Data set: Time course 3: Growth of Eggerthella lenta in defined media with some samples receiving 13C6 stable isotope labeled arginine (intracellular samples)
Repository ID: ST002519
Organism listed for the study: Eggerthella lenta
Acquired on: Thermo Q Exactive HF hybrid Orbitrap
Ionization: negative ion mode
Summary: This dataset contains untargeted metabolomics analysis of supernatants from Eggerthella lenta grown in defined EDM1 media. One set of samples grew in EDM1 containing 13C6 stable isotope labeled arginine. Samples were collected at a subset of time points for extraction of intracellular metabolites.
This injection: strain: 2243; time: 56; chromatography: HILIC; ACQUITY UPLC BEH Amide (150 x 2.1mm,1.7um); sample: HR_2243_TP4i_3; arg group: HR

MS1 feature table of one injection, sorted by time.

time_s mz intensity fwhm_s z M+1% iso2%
397 116.072 1.2e5 36 - - -
397 63.957 1.0e5 6 - - -
397 220.853 9.7e4 6 - - -
397 64.456 9.2e4 7 - - -
397 70.946 8.8e4 7 - - -
397 64.955 5.1e4 6 - - -
397 164.875 4.5e4 6 - - -
397 64.956 4.2e4 5 - - -
398 199.859 2.1e5 7 - - -
398 82.972 1.8e5 5 - - -
398 234.851 1.7e5 5 - - -
398 223.840 9.1e4 8 - - -
398 191.817 8.1e4 4 - - -
398 140.976 8.0e4 5 - - -
398 196.877 6.1e4 4 - - -
398 220.845 5.8e4 5 - - -
398 91.020 5.4e4 34 - - -
398 287.811 5.3e4 6 - - -
398 164.798 3.2e4 5 - - -
399 135.895 1.7e5 9 - - -
399 184.877 7.5e4 6 - - -
399 159.861 7.4e4 4 - - -
399 218.941 7.4e4 3 - - -
399 72.943 7.2e4 6 - - -
399 142.973 5.8e4 4 - - -
399 265.887 5.0e4 4 - - -
399 197.027 4.9e4 11 - - -
399 158.863 1.1e5 7 - - -
399 87.973 5.8e4 3 - - -
399 283.817 2.0e5 7 - - -
399 285.814 1.6e5 7 - - -
399 257.744 1.4e5 9 - - -
399 177.837 1.3e5 4 - - -
399 178.834 1.1e5 6 - - -
399 132.946 1.1e5 8 - - -
399 222.850 1.0e5 5 - - -
399 177.903 6.2e4 3 - - -
399 176.039 5.8e4 7 - - -
399 166.866 5.7e4 6 - - -
399 177.845 4.9e4 12 - - -
399 298.870 4.4e4 7 - - -
399 222.843 3.9e4 8 - - -
399 78.959 3.6e4 5 - - -
399 136.910 3.0e4 9 - - -
400 199.794 1.6e5 11 - - -
400 170.848 1.5e5 7 - - -
400 96.922 7.6e4 5 - - -
400 133.067 5.0e4 14 - - -
400 259.740 4.9e4 6 - - -
400 177.913 3.7e4 6 - - -
401 192.067 2.0e5 83 - - -
401 89.025 1.6e5 35 - - -
401 98.025 1.1e5 93 - - -
401 129.056 1.1e5 25 - - -
401 138.882 8.7e4 10 - - -
401 165.056 3.8e4 11 - - -
401 118.051 2.0e5 20 - - -
401 121.905 1.5e5 8 - - -
401 165.844 1.4e5 8 - - -
402 166.836 1.9e5 8 - - -
402 208.837 1.0e5 12 - - -
402 152.884 6.2e4 3 - - -
402 154.928 5.4e4 4 - - -
402 223.900 5.2e4 6 - - -
402 135.903 4.2e4 5 - - -
402 131.071 3.9e4 9 - - -
402 131.035 3.3e4 8 - - -
403 168.832 8.0e4 10 - - -
403 104.035 7.5e4 5 - - -
403 116.951 4.5e4 7 - - -
404 130.051 1.9e5 12 - - -
404 206.840 9.2e4 10 - - -
404 174.887 6.5e4 4 - - -
404 73.030 6.3e4 16 - - -
404 129.019 4.6e4 12 - - -
404 129.867 4.1e4 6 - - -
404 181.838 2.1e5 13 - - -
404 417.644 1.5e5 4 - - -
404 469.713 1.4e5 3 - - -
404 467.716 1.1e5 3 - - -
404 440.661 9.7e4 4 - - -
404 445.676 9.4e4 2 - - -
404 437.688 9.1e4 4 - - -
404 471.710 7.2e4 4 - - -
404 120.908 5.2e4 6 - - -
404 436.667 5.0e4 2 - - -
404 253.794 4.9e4 3 - - -
404 465.720 4.3e4 2 - - -
404 159.855 3.7e4 4 - - -
404 176.884 3.0e4 2 - - -
405 299.731 1.4e5 3 - - -
405 438.664 1.3e5 4 - - -
405 219.863 7.4e4 6 - - -
405 442.658 6.9e4 3 - - -
405 140.879 5.8e4 7 - - -
405 126.881 5.0e4 4 - - -
405 169.834 9.3e4 7 - - -
405 285.814 7.7e4 3 - - -
405 167.837 7.3e4 4 - - -
405 186.866 5.3e4 8 - - -
405 220.853 3.6e4 3 - - -
405 301.728 3.1e4 2 - - -
405 434.580 2.6e4 3 - - -
406 129.936 1.7e5 5 - - -
406 301.863 1.7e5 2 - - -
406 164.898 1.2e5 10 - - -
406 142.929 1.2e5 3 - - -
406 200.859 7.7e4 4 - - -
406 192.900 7.7e4 6 - - -
406 172.868 6.7e4 4 - - -
406 269.845 5.4e4 3 - - -
406 161.903 4.6e4 6 - - -
406 180.900 4.5e4 5 - - -
406 63.957 3.9e4 3 - - -
406 94.981 2.2e4 3 - - -
406 74.025 2.1e4 3 - - -
407 102.932 2.1e5 3 - - -
407 137.892 1.7e5 2 - - -
407 108.902 1.4e5 2 - - -
407 114.934 1.3e5 8 - - -
407 194.906 1.2e5 2 - - -
407 177.903 1.2e5 2 - - -
407 174.926 1.0e5 3 - - -
407 328.810 7.9e4 2 - - -
407 165.023 5.5e4 8 - - -
407 138.890 5.0e4 7 - - -
407 171.932 4.3e4 4 - - -
407 160.936 3.3e4 4 - - -
407 233.931 3.0e4 4 - - -
407 203.104 2.6e4 14 - - -
407 133.924 2.4e4 7 - - -
407 130.937 2.3e4 3 - - -
407 175.925 2.2e4 3 - - -
408 203.083 1.9e5 3 - - -
408 371.006 9.3e4 2 - - -
408 90.988 5.2e4 4 - - -
408 120.928 4.1e4 5 - - -
408 200.890 2.4e4 2 - - -
408 128.009 1.8e4 5 - - -
408 286.854 4.3e4 3 - - -
408 454.777 3.1e4 3 - - -
408 499.918 1.9e4 5 - - -
409 248.033 7.5e4 3 1 14 -
409 91.008 1.7e4 5 - - -
409 137.024 1.5e4 13 - - -
410 147.045 2.2e4 4 - - -
410 132.923 1.8e5 7 - - -
410 130.051 1.6e5 6 - - -
410 632.729 1.2e5 9 - - -
410 378.204 5.6e4 3 - - -
410 202.929 3.2e4 5 - - -
410 760.670 2.6e4 6 - - -
410 129.373 2.2e4 6 - - -
410 128.548 2.0e4 6 - - -
411 550.765 8.9e4 10 1 10 -
411 130.930 3.7e4 6 - - -
411 84.970 1.4e4 3 - - -
412 634.727 7.1e4 9 - - -
412 843.632 3.7e4 5 1 53 30
412 300.879 2.3e4 6 - - -
412 465.809 2.1e4 9 - - -
412 636.725 1.7e4 7 - - -
412 720.688 1.6e4 7 - - -
412 842.633 1.6e4 5 - - -
413 128.931 2.0e5 5 - - -
413 800.652 6.1e4 7 1 65 82
413 884.614 3.6e4 6 1 75 99
413 128.950 2.7e4 7 - - -
413 468.802 1.5e4 9 - - -
414 548.767 2.0e5 10 1 9 -
414 716.691 8.4e4 8 1 31 58
414 759.670 3.5e4 7 - - -
414 758.671 2.6e4 6 - - -
414 144.045 2.0e4 31 - - -
414 129.019 3.1e4 13 - - -
414 552.764 1.9e4 9 - - -
415 466.804 9.0e4 11 1 8 -
415 91.000 1.8e4 10 - - -
415 384.840 1.5e4 8 - - -
416 131.091 1.5e5 2 1 7 -
416 538.739 2.3e4 8 - - -
416 540.736 1.7e4 6 - - -
416 228.018 1.4e4 3 - - -
417 360.099 1.3e5 3 1 25 -
417 186.023 1.1e5 4 - - -
417 213.010 1.0e5 4 - - -
417 214.049 7.6e4 5 - - -
417 275.010 6.4e4 4 - - -
417 321.015 3.9e4 5 - - -
417 491.194 3.0e4 4 - - -
417 454.777 2.7e4 8 - - -
417 293.176 2.1e4 6 - - -
417 231.013 1.9e4 5 - - -
417 404.109 1.9e4 3 - - -
417 490.067 1.8e4 3 - - -
417 299.138 1.7e4 4 - - -
417 103.920 1.5e4 3 - - -
417 87.925 1.4e4 5 - - -
418 165.023 5.0e4 5 - - -
418 370.815 3.8e4 10 - - -
